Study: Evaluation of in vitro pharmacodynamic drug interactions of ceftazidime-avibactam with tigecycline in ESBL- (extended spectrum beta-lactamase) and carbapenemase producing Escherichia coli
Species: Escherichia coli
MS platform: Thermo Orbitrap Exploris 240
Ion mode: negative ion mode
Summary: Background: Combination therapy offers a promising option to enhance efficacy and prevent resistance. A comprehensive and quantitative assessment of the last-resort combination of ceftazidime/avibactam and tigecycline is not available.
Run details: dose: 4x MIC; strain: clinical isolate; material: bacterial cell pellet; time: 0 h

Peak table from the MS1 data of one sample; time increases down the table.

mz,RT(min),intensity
313.931,13.04,2.3e5
179.038,13.04,1.9e5
123.902,13.06,3.8e5
85.030,13.06,1.3e5
61.018,13.08,1.9e6
374.063,13.08,3.3e5
217.003,13.08,2.1e5
194.906,13.09,2.1e6
362.051,13.09,1.8e6
173.009,13.09,8.6e5
129.019,13.09,4.4e5
384.033,13.09,8.7e4
639.109,13.10,1.9e6
601.162,13.10,5.5e5
189.052,13.10,1.3e5
203.068,13.11,2.1e5
242.151,13.11,1.4e5
134.895,13.12,5.2e5
65.015,13.13,2.8e5
106.041,13.13,2.8e5
235.954,13.13,2.0e5
141.017,13.17,2.1e6
61.018,13.17,1.9e6
147.030,13.18,3.8e5
78.959,13.18,1.1e5
136.863,13.18,9.3e4
194.906,13.19,2.0e6
61.018,13.19,1.8e6
134.895,13.21,6.1e5
116.929,13.21,4.8e5
147.030,13.21,4.1e5
424.977,13.21,1.6e5
402.996,13.22,1.9e6
423.031,13.22,1.5e5
141.017,13.23,2.2e6
78.959,13.23,1.0e5
61.018,13.25,1.8e6
83.025,13.26,4.7e5
141.017,13.30,2.2e6
232.925,13.31,1.4e5
61.018,13.34,1.9e6
146.966,13.35,3.9e5
252.979,13.35,8.8e4
116.929,13.37,5.2e5
250.982,13.37,2.3e5
278.001,13.37,1.9e5
136.863,13.37,8.7e4
194.906,13.39,2.0e6
286.912,13.39,1.7e5
96.960,13.41,5.7e5
106.041,13.41,2.3e5
96.970,13.42,5.3e5
208.935,13.42,4.1e5
210.932,13.42,1.7e5
125.025,13.42,1.1e5
133.014,13.44,5.3e5
165.019,13.44,3.6e5
241.058,13.45,6.9e5
259.023,13.45,5.4e5
83.025,13.45,5.4e5
106.041,13.45,4.2e5
65.015,13.45,2.7e5
91.030,13.45,1.1e5
61.018,13.46,1.9e6
116.929,13.46,7.4e5
141.017,13.47,2.1e6
134.895,13.47,1.3e6
195.906,13.47,1.3e6
191.020,13.47,9.8e5
236.953,13.47,9.4e5
149.009,13.47,4.9e5
123.902,13.47,4.1e5
192.912,13.47,3.9e5
136.892,13.47,3.9e5
196.895,13.47,3.0e5
216.910,13.47,1.6e5
133.992,13.47,1.5e5
135.895,13.47,1.5e5
196.903,13.47,1.4e5
138.971,13.47,1.4e5
339.026,13.47,1.4e5
273.891,13.47,1.3e5
237.953,13.47,1.3e5
205.035,13.47,1.2e5
252.983,13.47,1.2e5
196.905,13.47,1.0e5
174.938,13.48,6.1e5
252.915,13.48,2.4e5
98.956,13.48,1.7e5
236.988,13.48,1.4e5
194.927,13.48,1.3e5
274.872,13.48,1.1e5
265.148,13.48,1.0e5
315.938,13.48,9.2e4
116.929,13.50,7.6e5
170.833,13.51,1.2e5
136.863,13.51,1.0e5
168.836,13.51,9.1e4
822.626,13.52,1.2e5
386.017,13.55,2.8e5
106.041,13.57,1.5e5
141.017,13.59,2.0e6
210.932,13.59,2.0e5
116.929,13.60,6.1e5
61.018,13.63,1.8e6
134.895,13.63,6.6e5
258.039,13.63,1.9e5
123.902,13.64,3.6e5
141.017,13.66,2.0e6
146.966,13.66,2.5e5
288.909,13.69,8.7e4
184.986,13.70,7.7e5
286.912,13.70,2.0e5
208.935,13.71,5.3e5
313.931,13.73,2.4e5
235.954,13.74,2.0e5
278.001,13.74,1.9e5
146.966,13.75,2.4e5
250.982,13.75,2.4e5
232.925,13.75,1.3e5
61.018,13.76,1.8e6
302.147,13.76,1.2e5
252.979,13.76,9.8e4
61.018,13.78,1.8e6
809.625,13.80,9.2e4
194.906,13.83,2.1e6
61.018,13.83,1.8e6
808.623,13.83,2.4e5
136.863,13.83,9.5e4
83.025,13.84,4.5e5
61.018,13.85,1.9e6
356.087,13.86,9.4e4
429.088,13.87,3.8e5
340.113,13.87,2.3e5
134.895,13.88,7.2e5
61.018,13.90,2.0e6
155.002,13.90,7.1e5
274.141,13.91,6.2e5
73.030,13.91,4.4e5
123.902,13.94,3.8e5
449.106,13.94,1.2e5
155.002,13.95,7.4e5
89.024,13.95,4.8e5
427.124,13.95,3.8e5
136.863,13.95,1.2e5
61.018,13.96,2.1e6
411.150,13.96,8.4e5
390.166,13.96,3.3e5
801.324,13.96,1.4e5
487.135,13.96,1.1e5
191.020,13.97,8.9e5
445.088,13.97,4.9e5
149.009,13.97,3.5e5
65.015,13.97,2.4e5
489.093,13.97,1.8e5
779.342,13.97,1.7e5
205.035,13.97,1.5e5
179.038,13.98,1.8e5
263.475,13.98,1.7e5
505.988,13.99,1.7e6
236.988,13.99,2.6e5
386.121,13.99,1.2e5
235.974,13.99,1.1e5
78.959,13.99,1.1e5
426.023,14.00,2.8e5
433.132,14.00,1.3e5
341.147,14.02,9.6e4
134.895,14.04,6.0e5
527.970,14.04,1.5e5
60.020,14.04,9.2e4
61.018,14.07,1.9e6
192.911,14.07,1.6e5
337.078,14.08,4.3e5
141.017,14.09,1.8e6
195.906,14.09,5.0e5
402.011,14.10,1.9e6
106.041,14.11,2.8e5
423.993,14.11,1.6e5
273.883,14.11,1.1e5
61.018,14.12,1.8e6
272.883,14.12,5.2e5
121.030,14.12,1.5e5
60.018,14.12,9.6e4
275.089,14.13,6.2e5
210.932,14.14,2.2e5
61.018,14.15,1.9e6
208.935,14.15,5.9e5
116.929,14.16,6.1e5
286.912,14.16,1.6e5
604.070,14.19,1.6e5
620.053,14.20,2.8e5
141.017,14.21,1.7e6
61.018,14.23,1.9e6
89.024,14.25,4.5e5
61.018,14.26,1.9e6
141.017,14.26,1.8e6
381.239,14.26,2.1e5
277.102,14.26,1.2e5
173.104,14.27,2.0e6
136.099,14.27,6.3e5
73.030,14.27,4.4e5
162.098,14.27,1.9e5
180.122,14.27,1.5e5
539.388,14.27,1.5e5
131.083,14.27,1.4e5
160.082,14.27,9.6e4
533.368,14.27,9.1e4
178.121,14.28,5.8e5
359.257,14.28,1.8e5
575.365,14.28,9.5e4
742.068,14.29,4.6e5
123.902,14.29,3.8e5
261.128,14.29,3.3e5
61.018,14.32,2.0e6
184.986,14.32,6.9e5
237.083,14.32,8.8e4
179.038,14.33,2.0e5
89.024,14.36,4.7e5
146.966,14.36,3.5e5
686.695,14.36,1.1e5
61.018,14.39,1.8e6
83.025,14.42,3.9e5
260.078,14.42,1.6e5
123.902,14.48,3.0e5
83.025,14.50,5.3e5
106.041,14.50,3.5e5
78.959,14.51,3.7e5
61.018,14.56,1.9e6
134.895,14.56,5.4e5
195.906,14.56,4.7e5
205.035,14.56,2.4e5
611.144,14.56,2.2e5
192.911,14.56,1.5e5
686.695,14.56,1.5e5
266.900,14.56,8.7e4
166.975,14.57,1.5e6
78.959,14.57,9.6e5
191.020,14.57,9.2e5
244.952,14.57,4.1e5
305.069,14.57,2.8e5
226.942,14.57,1.7e5
115.004,14.57,1.6e5
136.892,14.57,1.6e5
322.930,14.57,1.5e5
175.025,14.57,9.7e4
246.062,14.58,2.0e6
228.051,14.58,7.9e5
73.030,14.58,4.4e5
783.218,14.58,3.3e5
442.017,14.59,9.6e5
121.030,14.60,1.3e5
146.966,14.61,2.4e5
482.961,14.62,3.0e5
106.041,14.62,2.7e5
767.721,14.62,1.5e5
179.038,14.64,1.9e5
233.122,14.65,2.6e5
131.035,14.65,1.2e5
61.018,14.66,1.8e6
146.102,14.66,3.1e5
227.101,14.66,2.6e5
150.115,14.66,2.3e5
117.019,14.66,1.9e5
172.958,14.67,7.8e5
146.966,14.67,5.6e5
319.064,14.67,2.4e5
325.084,14.67,2.1e5
160.082,14.67,1.1e5
314.931,14.67,9.9e4
61.018,14.68,1.9e6
249.095,14.68,9.2e4
151.121,14.71,9.0e4
146.966,14.74,5.6e5
65.015,14.77,3.5e5
106.041,14.77,3.5e5
767.721,14.78,2.1e5
61.018,14.80,1.9e6
579.027,14.82,5.4e5
848.747,14.82,9.7e4
402.995,14.83,1.7e5
289.010,14.83,1.1e5
601.009,14.83,9.5e4
106.041,14.84,2.9e5
96.970,14.88,2.6e5
194.906,14.91,1.4e6
172.958,14.96,5.5e5
123.902,14.96,3.3e5
134.895,14.98,3.1e5
61.018,14.99,1.8e6
141.017,15.03,1.7e6
165.019,15.03,3.0e5
133.014,15.04,1.9e6
136.863,15.04,8.9e4
83.025,15.05,7.2e5
106.041,15.05,6.1e5
763.696,15.05,4.1e5
65.015,15.05,3.9e5
91.030,15.05,1.1e5
194.906,15.06,1.9e6
112.937,15.06,1.3e5
61.018,15.10,1.8e6
134.895,15.10,3.4e5
194.906,15.14,2.2e6
83.025,15.14,5.3e5
636.623,15.14,8.9e4
606.655,15.15,4.4e5
625.632,15.15,1.3e5
134.895,15.16,4.2e5
614.641,15.16,2.0e5
617.645,15.16,1.5e5
136.892,15.16,1.4e5
66.186,15.16,1.1e5
61.018,15.19,1.9e6
73.030,15.19,4.5e5
844.723,15.20,1.2e6
855.713,15.21,1.6e5
179.038,15.22,1.9e5
83.025,15.23,5.2e5
763.696,15.23,2.6e5
61.018,15.24,1.9e6
172.958,15.25,5.4e5
180.924,15.26,1.4e5
194.906,15.27,1.8e6
146.966,15.27,2.1e5
278.001,15.30,2.6e5
355.978,15.30,9.5e4
61.018,15.32,1.8e6
141.017,15.32,1.6e6
194.906,15.34,2.0e6
73.030,15.39,4.4e5
123.902,15.40,3.6e5
61.018,15.42,1.8e6
83.025,15.42,5.9e5
106.041,15.42,3.9e5
860.220,15.42,3.7e5
73.030,15.44,4.3e5
141.017,15.45,1.6e6
438.585,15.45,1.0e6
116.929,15.45,5.9e5
162.894,15.46,1.8e5
156.895,15.47,1.0e5
242.873,15.47,9.5e4
240.871,15.48,2.3e5
238.870,15.48,1.7e5
234.872,15.48,1.5e5
170.833,15.48,9.6e4
239.872,15.48,9.2e4
165.019,15.49,3.6e5
123.902,15.49,3.3e5
748.199,15.49,1.9e5
160.893,15.49,1.3e5
106.041,15.50,3.1e5
237.871,15.50,1.6e5
159.894,15.50,1.1e5
236.871,15.50,1.0e5
173.004,15.50,9.1e4
560.145,15.51,1.1e5
61.018,15.54,1.9e6
172.958,15.58,5.6e5
272.883,15.58,4.3e5
106.041,15.58,2.9e5
141.017,15.59,1.6e6
179.038,15.59,2.0e5
481.978,15.60,2.3e5
61.018,15.62,1.8e6
313.931,15.62,3.1e5
232.925,15.63,2.4e5
829.226,15.63,2.1e5
273.883,15.64,9.3e4
133.014,15.65,1.6e6
382.551,15.65,1.5e5
288.909,15.66,1.7e5
83.025,15.68,5.1e5
133.014,15.70,1.8e6
286.912,15.70,3.7e5
61.018,15.72,1.8e6
614.147,15.74,1.3e5
432.559,15.75,2.1e5
524.627,15.75,2.0e5
61.018,15.76,1.7e6
840.698,15.76,1.3e5
133.014,15.77,2.1e6
614.482,15.77,1.0e5
61.018,15.79,1.8e6
273.891,15.81,9.8e4
222.968,15.81,8.9e4
668.165,15.82,6.8e5
191.020,15.82,6.6e5
205.036,15.82,3.5e5
220.971,15.82,2.1e5
306.077,15.82,2.0e5
236.988,15.82,1.8e5
83.025,15.83,5.4e5
134.895,15.83,3.9e5
106.041,15.83,3.0e5
65.015,15.83,2.6e5
133.014,15.85,2.1e6
61.018,15.86,1.7e6
61.018,15.88,1.8e6
123.902,15.89,3.5e5
